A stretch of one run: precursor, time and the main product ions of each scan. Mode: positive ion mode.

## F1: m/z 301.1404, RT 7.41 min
mz: 161.204; 201.087; 205.066; 215.193; 217.165; 231.220; 240.300; 241.147; 243.052; 245.090; 254.242; 255.319; 257.211; 259.223; 273.280; 283.184; 284.286; 285.068
I: 5.55; 5.20; 6.99; 7.14; 9.37; 13.68; 26.53; 10.87; 9.17; 21.38; 7.89; 50.15; 12.12; 22.90; 29.83; 100.00; 5.51; 39.23

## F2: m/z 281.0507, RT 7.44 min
mz: 111.148; 125.155; 139.060; 150.190; 156.937; 164.068; 167.151; 169.106; 189.002; 205.075; 206.073; 207.141; 221.169; 235.229; 245.216; 263.299; 265.164; 267.078
I: 22.20; 16.50; 52.42; 12.69; 23.61; 17.32; 13.85; 20.27; 13.30; 17.74; 22.46; 65.79; 29.44; 24.23; 87.78; 100.00; 34.33; 23.39

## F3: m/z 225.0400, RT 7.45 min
mz: 166.957; 209.029; 211.008
I: 17.68; 100.00; 12.51

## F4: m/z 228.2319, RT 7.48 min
mz: 56.908; 88.111; 97.106; 100.133; 102.133; 109.098; 115.124; 130.167; 168.149; 169.220; 175.173; 182.084; 193.175; 211.154; 212.002; 228.236
I: 3.80; 18.71; 5.66; 4.19; 17.22; 3.67; 3.02; 5.25; 4.57; 4.35; 27.76; 3.06; 73.54; 61.72; 3.20; 100.00

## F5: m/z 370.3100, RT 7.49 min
mz: 132.077; 132.102; 370.306
I: 92.77; 18.63; 100.00

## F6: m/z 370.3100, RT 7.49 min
mz: 90.126; 132.044; 310.195; 324.370; 352.276; 355.023
I: 5.69; 100.00; 5.73; 13.92; 33.74; 70.02

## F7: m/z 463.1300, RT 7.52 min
mz: 163.181; 164.074; 179.185; 267.224; 285.292; 346.810; 356.059; 367.311; 375.240; 395.316; 401.209; 403.170; 407.135; 427.249; 431.230; 445.079; 446.150; 455.121
I: 12.63; 13.31; 16.66; 9.92; 14.40; 12.84; 12.18; 13.87; 14.23; 9.38; 9.38; 31.91; 15.97; 14.75; 54.44; 100.00; 57.57; 8.69

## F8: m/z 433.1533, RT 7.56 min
mz: 215.133; 223.065; 244.987; 271.263; 279.104; 321.024; 326.752; 335.163; 377.080
I: 13.13; 9.78; 10.10; 6.23; 31.86; 33.08; 4.12; 47.36; 100.00

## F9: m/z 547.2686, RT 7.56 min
mz: 177.155; 470.413; 487.126; 489.277; 490.467; 491.255; 503.544; 528.372; 529.376; 530.413; 538.474
I: 4.30; 5.95; 8.16; 7.81; 16.19; 100.00; 9.04; 6.55; 56.30; 47.49; 4.14

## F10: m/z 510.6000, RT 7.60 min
mz: 133.084; 162.111; 163.117; 164.123; 191.090; 192.096; 193.102; 209.122; 210.129; 510.602
I: 5.64; 8.59; 46.58; 26.59; 33.94; 83.89; 29.49; 4.03; 100.00; 6.22

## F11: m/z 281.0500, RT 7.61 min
mz: 150.027; 151.029; 248.981; 265.020; 281.051
I: 0.66; 0.60; 0.54; 3.62; 100.00

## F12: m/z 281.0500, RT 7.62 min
mz: 105.023; 150.030; 151.048; 169.212; 181.211; 185.141; 193.245; 205.080; 206.122; 207.132; 210.983; 217.253; 221.238; 223.066; 224.893; 239.154; 245.224; 263.279
I: 7.17; 13.73; 19.98; 5.39; 5.74; 7.26; 8.18; 7.82; 19.32; 68.60; 6.79; 6.95; 11.54; 19.13; 9.18; 8.80; 28.93; 100.00

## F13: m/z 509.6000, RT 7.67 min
mz: 133.084; 147.117; 162.111; 163.117; 164.123; 190.083; 191.090; 192.096; 193.102; 209.122; 210.129; 321.029; 453.123
I: 7.92; 5.23; 30.18; 55.86; 20.67; 8.55; 79.88; 100.00; 22.57; 43.65; 46.61; 23.62; 4.33

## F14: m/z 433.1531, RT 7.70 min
mz: 159.118; 215.191; 223.101; 244.958; 271.183; 279.073; 321.024; 326.741; 335.155; 377.099
I: 4.45; 12.81; 7.62; 8.34; 6.70; 31.54; 29.39; 5.41; 60.69; 100.00

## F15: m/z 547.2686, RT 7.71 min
mz: 132.981; 177.116; 416.513; 457.366; 459.247; 462.285; 470.353; 487.044; 488.549; 489.402; 491.242; 502.999; 511.191; 528.396; 529.301; 530.322; 530.999; 538.950
I: 16.87; 8.51; 6.22; 8.68; 7.46; 7.20; 10.59; 20.86; 16.05; 10.27; 39.55; 12.30; 14.47; 12.99; 73.29; 100.00; 5.94; 6.99

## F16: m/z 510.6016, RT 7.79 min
mz: 133.084; 162.111; 163.117; 164.122; 165.127; 191.089; 192.095; 193.100; 194.106; 210.129; 211.133
I: 5.06; 9.20; 41.89; 37.72; 13.89; 40.16; 100.00; 66.85; 16.70; 57.23; 45.92

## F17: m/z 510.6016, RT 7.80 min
mz: 150.065; 162.094; 163.113; 164.108; 191.127; 192.090; 193.077; 194.079; 210.115; 211.101; 212.073; 463.525; 491.548; 492.585; 494.432
I: 4.43; 4.23; 16.61; 12.33; 17.49; 49.00; 45.19; 11.28; 100.00; 92.33; 4.88; 7.46; 7.71; 75.24; 19.65

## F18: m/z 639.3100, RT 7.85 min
mz: 393.086; 394.090; 395.091; 526.184; 527.186; 582.246; 583.249; 639.312
I: 4.92; 8.24; 7.14; 15.70; 31.64; 26.29; 100.00; 16.64

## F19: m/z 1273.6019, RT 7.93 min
mz: 337.024; 393.086; 525.178; 581.242; 637.305
I: 5.00; 10.79; 28.30; 100.00; 25.27

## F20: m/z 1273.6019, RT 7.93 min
mz: 525.149; 581.210; 637.267
I: 13.09; 39.11; 100.00

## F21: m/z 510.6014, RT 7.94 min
mz: 133.084; 134.090; 150.085; 162.110; 163.117; 164.123; 184.073; 191.090; 192.096; 193.102; 210.129
I: 5.07; 4.15; 4.70; 7.75; 45.53; 32.06; 9.04; 42.60; 100.00; 36.52; 44.07

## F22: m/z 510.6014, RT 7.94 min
mz: 163.100; 184.070; 191.107; 192.086; 193.071; 210.117; 211.084; 491.593; 492.547
I: 13.49; 7.57; 18.02; 36.82; 14.22; 100.00; 7.85; 39.16; 63.62

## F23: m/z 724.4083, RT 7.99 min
mz: 184.120; 232.207; 405.924; 471.033; 515.661; 615.881; 637.243; 638.283; 652.784; 656.243; 659.447; 664.181; 668.193; 675.420; 690.587; 702.714; 706.463; 707.455
I: 11.24; 10.52; 10.87; 13.02; 18.02; 11.64; 14.26; 100.00; 12.99; 18.80; 10.85; 24.53; 12.44; 33.85; 12.36; 10.79; 48.01; 51.63

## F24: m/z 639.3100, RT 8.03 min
mz: 337.023; 338.027; 339.028; 393.086; 394.089; 395.092; 471.123; 526.183; 527.186; 582.246; 583.248; 639.312
I: 5.83; 5.36; 4.85; 7.68; 12.63; 10.71; 5.08; 19.36; 40.28; 25.63; 100.00; 10.41

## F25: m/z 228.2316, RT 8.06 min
mz: 88.103; 100.071; 102.099; 111.064; 116.057; 125.095; 128.098; 130.164; 132.931; 144.111; 158.196; 170.151; 175.193; 182.205; 194.109; 199.080; 209.168; 211.234
I: 100.00; 38.39; 87.82; 14.29; 29.69; 5.82; 24.03; 19.85; 20.37; 13.48; 15.25; 11.49; 22.68; 22.24; 14.35; 19.48; 16.45; 56.92

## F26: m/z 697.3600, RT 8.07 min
mz: 625.961; 637.262; 638.343; 659.236; 660.327; 688.801
I: 11.34; 100.00; 12.36; 23.86; 5.72; 6.91

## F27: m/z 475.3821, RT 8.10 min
mz: 133.084; 162.111; 163.117; 190.083; 191.090; 192.096; 208.116; 209.122; 429.378
I: 4.01; 23.50; 45.56; 6.55; 91.46; 100.00; 4.66; 64.79; 6.47

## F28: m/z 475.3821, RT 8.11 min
mz: 163.130; 191.094; 192.070; 208.146; 209.087; 428.400; 429.359; 456.381; 457.355
I: 6.35; 26.44; 23.56; 12.43; 100.00; 10.06; 13.90; 20.54; 31.42

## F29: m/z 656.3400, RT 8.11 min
mz: 596.380; 599.420; 600.309; 639.282
I: 6.71; 6.32; 27.08; 100.00

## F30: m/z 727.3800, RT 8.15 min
mz: 369.182; 557.207; 613.270; 669.332; 727.385
I: 15.34; 5.44; 43.02; 100.00; 23.72

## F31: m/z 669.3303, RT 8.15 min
mz: 181.026; 245.094; 283.110; 313.120; 369.183; 501.144; 557.207; 613.270; 669.332
I: 20.92; 8.85; 13.22; 33.42; 100.00; 4.44; 53.17; 80.86; 32.08

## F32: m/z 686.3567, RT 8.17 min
mz: 174.031; 189.031; 226.063; 230.094; 241.062; 245.093; 369.182; 386.209; 401.209; 457.153; 468.149; 569.415; 571.400; 669.326
I: 4.59; 5.43; 9.34; 23.24; 15.12; 19.41; 6.90; 100.00; 75.39; 4.94; 6.56; 4.32; 5.51; 8.83

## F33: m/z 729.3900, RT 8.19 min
mz: 181.026; 303.026; 313.118; 369.183; 370.187; 371.189; 512.210; 557.210; 558.211; 559.211; 563.106; 611.324; 613.267; 614.272; 615.277; 669.332; 670.335; 671.339
I: 4.89; 4.54; 10.60; 25.12; 28.08; 9.55; 4.69; 8.98; 20.01; 12.38; 5.11; 6.62; 17.65; 92.48; 55.62; 11.43; 100.00; 79.69

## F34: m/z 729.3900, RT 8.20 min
mz: 669.324; 670.313; 671.312
I: 13.62; 100.00; 19.42

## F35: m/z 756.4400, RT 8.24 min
mz: 95.988; 106.121; 133.086; 177.112; 262.757; 294.309; 302.914; 311.294; 328.856; 369.184; 420.281; 421.338; 426.804; 538.796; 603.252; 613.268; 669.331; 756.437
I: 5.91; 5.51; 38.55; 8.54; 5.99; 5.45; 5.83; 7.29; 6.04; 14.82; 6.21; 5.19; 6.79; 5.75; 6.15; 54.54; 100.00; 16.39

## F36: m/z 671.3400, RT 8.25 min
mz: 181.026; 182.030; 245.094; 283.109; 284.112; 313.120; 314.124; 315.125; 369.183; 370.186; 371.188; 557.208; 558.210; 559.212; 613.267; 614.272; 615.275; 671.338
I: 34.64; 7.76; 10.33; 11.65; 11.11; 29.08; 32.25; 12.92; 73.97; 100.00; 52.98; 11.79; 53.52; 50.73; 9.27; 72.90; 93.80; 44.19

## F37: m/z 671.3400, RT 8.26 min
mz: 369.198; 370.204; 558.231; 559.225; 613.522; 614.355; 615.219
I: 5.24; 6.59; 7.08; 5.54; 16.97; 100.00; 96.09

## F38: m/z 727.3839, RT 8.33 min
mz: 137.911; 191.165; 203.067; 218.157; 222.008; 262.869; 369.183; 385.030; 462.080; 475.475; 511.246; 557.207; 613.269; 643.147; 658.921; 669.330; 725.295
I: 6.23; 4.75; 4.96; 5.29; 6.08; 5.12; 32.86; 5.14; 4.73; 6.17; 5.20; 15.50; 79.39; 5.43; 6.40; 100.00; 6.32

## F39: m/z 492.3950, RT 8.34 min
mz: 93.952; 163.016; 164.123; 179.048; 191.112; 192.118; 212.118; 255.931; 356.821; 433.272; 476.898
I: 14.30; 24.44; 96.57; 15.29; 23.92; 81.23; 22.37; 14.24; 16.24; 100.00; 17.11

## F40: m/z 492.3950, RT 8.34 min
mz: 165.051; 192.018; 296.218; 373.281; 431.732; 433.362; 434.380; 446.795; 447.420; 448.690; 455.310; 456.313; 464.655; 473.346; 474.373; 475.404; 476.046; 483.413
I: 8.26; 10.41; 8.49; 9.86; 8.01; 54.93; 54.27; 8.07; 34.80; 8.67; 8.26; 8.25; 100.00; 8.12; 40.58; 41.91; 10.09; 19.77

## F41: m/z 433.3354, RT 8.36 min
mz: 133.108; 162.111; 163.117; 191.112; 192.096; 204.099; 205.105; 206.111; 223.138; 372.309; 373.315
I: 6.21; 19.38; 64.36; 8.98; 4.24; 5.32; 100.00; 95.75; 63.72; 6.43; 24.48

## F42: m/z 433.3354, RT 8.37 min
mz: 205.121; 206.128; 223.147; 372.317; 373.323; 400.333; 401.277; 414.323; 415.357
I: 13.67; 11.35; 100.00; 5.44; 14.88; 20.32; 59.47; 10.44; 16.91

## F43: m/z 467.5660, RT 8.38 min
mz: 120.074; 121.055; 167.057; 448.683; 449.517
I: 17.47; 22.69; 100.00; 4.83; 29.88

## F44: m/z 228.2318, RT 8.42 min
mz: 97.133; 100.113; 111.139; 130.166; 138.155; 141.185; 168.218; 170.151; 182.189; 186.209; 191.175; 193.233; 205.108; 209.085; 211.252
I: 17.27; 9.63; 8.48; 34.96; 9.58; 9.82; 29.28; 6.09; 8.83; 30.79; 19.62; 50.09; 7.18; 10.63; 100.00

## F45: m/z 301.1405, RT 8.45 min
mz: 150.033; 151.178; 161.196; 163.194; 175.118; 177.221; 189.134; 203.107; 217.060; 231.182; 241.196; 242.934; 245.261; 255.215; 259.221; 269.062; 273.185; 283.193
I: 6.47; 7.08; 6.58; 7.42; 9.56; 12.73; 14.13; 18.41; 35.34; 13.34; 25.02; 7.51; 27.52; 11.92; 21.99; 24.14; 32.27; 100.00

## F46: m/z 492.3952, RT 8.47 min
mz: 192.205; 241.209; 357.190; 373.231; 407.105; 431.317; 433.190; 434.370; 447.372; 448.529; 449.478; 450.282; 457.208; 463.422; 464.564; 474.183; 475.287; 483.173
I: 13.04; 16.41; 9.34; 21.06; 10.23; 10.30; 26.41; 41.04; 54.96; 10.71; 10.09; 7.98; 7.96; 15.16; 41.19; 42.49; 100.00; 27.55

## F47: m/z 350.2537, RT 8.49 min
mz: 115.094; 117.073; 133.104; 135.084; 143.089; 171.120; 218.157; 350.254
I: 19.65; 4.53; 9.08; 4.36; 18.58; 100.00; 5.43; 5.62

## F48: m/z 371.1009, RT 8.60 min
mz: 149.045; 266.999; 268.978; 281.051; 285.010; 299.061; 339.038; 355.070
I: 7.12; 82.57; 4.11; 10.41; 100.00; 5.36; 4.19; 91.94

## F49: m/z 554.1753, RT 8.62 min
mz: 98.012; 169.053; 193.972; 207.937; 230.127; 234.014; 272.058; 294.045; 342.826; 463.919; 480.872
I: 87.08; 76.97; 90.46; 82.05; 76.31; 81.33; 95.59; 100.00; 89.03; 94.31; 85.44

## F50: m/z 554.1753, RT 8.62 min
mz: 283.312; 371.046; 493.407; 494.321; 519.137; 534.678; 535.531; 536.512; 537.157
I: 4.35; 100.00; 6.76; 5.48; 18.90; 4.81; 5.93; 18.58; 25.73

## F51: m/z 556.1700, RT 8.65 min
mz: 225.274; 309.310; 357.264; 371.248; 372.421; 373.090; 373.707; 416.382; 439.733; 452.007; 467.515; 470.876; 497.116; 498.135; 521.300; 537.280; 538.490; 539.426
I: 6.51; 8.59; 7.36; 62.93; 69.22; 100.00; 8.68; 5.96; 9.81; 10.37; 5.49; 12.22; 6.32; 10.25; 41.32; 19.63; 63.59; 96.41

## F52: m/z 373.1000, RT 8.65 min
mz: 149.045; 266.999; 267.999; 268.996; 283.048; 283.263; 284.267; 285.009; 286.010; 287.007; 301.060; 341.038; 357.068
I: 5.91; 18.99; 12.73; 84.38; 13.92; 70.90; 14.75; 27.81; 14.55; 100.00; 6.71; 5.53; 91.80

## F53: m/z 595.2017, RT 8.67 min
mz: 477.651; 490.148; 509.166; 510.220; 511.091; 534.944; 536.236; 537.332; 551.027; 559.070; 560.149; 562.433; 563.448; 576.312; 577.453; 578.786; 585.679; 586.763
I: 29.56; 12.62; 17.94; 12.77; 16.68; 57.40; 25.03; 47.76; 26.45; 33.32; 13.99; 16.12; 12.44; 28.84; 100.00; 18.94; 16.92; 34.62

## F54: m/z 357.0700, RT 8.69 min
mz: 267.008; 267.988; 268.979; 269.993; 270.996; 285.100; 285.986; 286.979; 340.078
I: 38.48; 52.69; 100.00; 8.15; 4.00; 6.37; 10.12; 19.10; 5.69

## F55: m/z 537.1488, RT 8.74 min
mz: 281.090; 282.059; 448.531; 451.517; 476.674; 477.534; 479.336; 494.086; 495.064; 500.759; 501.401; 504.108; 509.396; 518.573; 519.530; 520.241; 528.256; 528.995
I: 14.93; 6.45; 4.46; 6.72; 12.90; 68.41; 21.24; 4.98; 6.67; 6.87; 12.42; 39.21; 5.47; 19.68; 65.62; 100.00; 15.58; 7.95

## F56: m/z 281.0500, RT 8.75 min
mz: 149.025; 151.022; 170.218; 205.037; 206.052; 206.989; 245.309; 263.180; 264.305
I: 8.66; 5.00; 4.13; 7.92; 19.75; 36.89; 18.91; 100.00; 34.13

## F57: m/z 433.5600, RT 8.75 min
mz: 114.066; 133.083; 133.108
I: 4.39; 100.00; 24.62

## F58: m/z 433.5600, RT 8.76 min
mz: 133.073; 377.064
I: 100.00; 7.41

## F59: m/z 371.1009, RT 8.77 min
mz: 149.045; 266.999; 268.979; 281.051; 285.010; 299.062; 355.070
I: 5.43; 82.91; 4.18; 12.43; 100.00; 6.59; 90.97

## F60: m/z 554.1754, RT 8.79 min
mz: 371.086; 371.820; 493.737; 494.476; 495.744; 519.088; 534.978; 536.293; 537.268
I: 100.00; 4.51; 6.90; 10.70; 6.60; 24.91; 6.81; 13.39; 27.08

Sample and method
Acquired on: LTQ Velos ETD
Run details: method: lipidomics LC-MS/MS positive mode; run type: pooled QC
Study: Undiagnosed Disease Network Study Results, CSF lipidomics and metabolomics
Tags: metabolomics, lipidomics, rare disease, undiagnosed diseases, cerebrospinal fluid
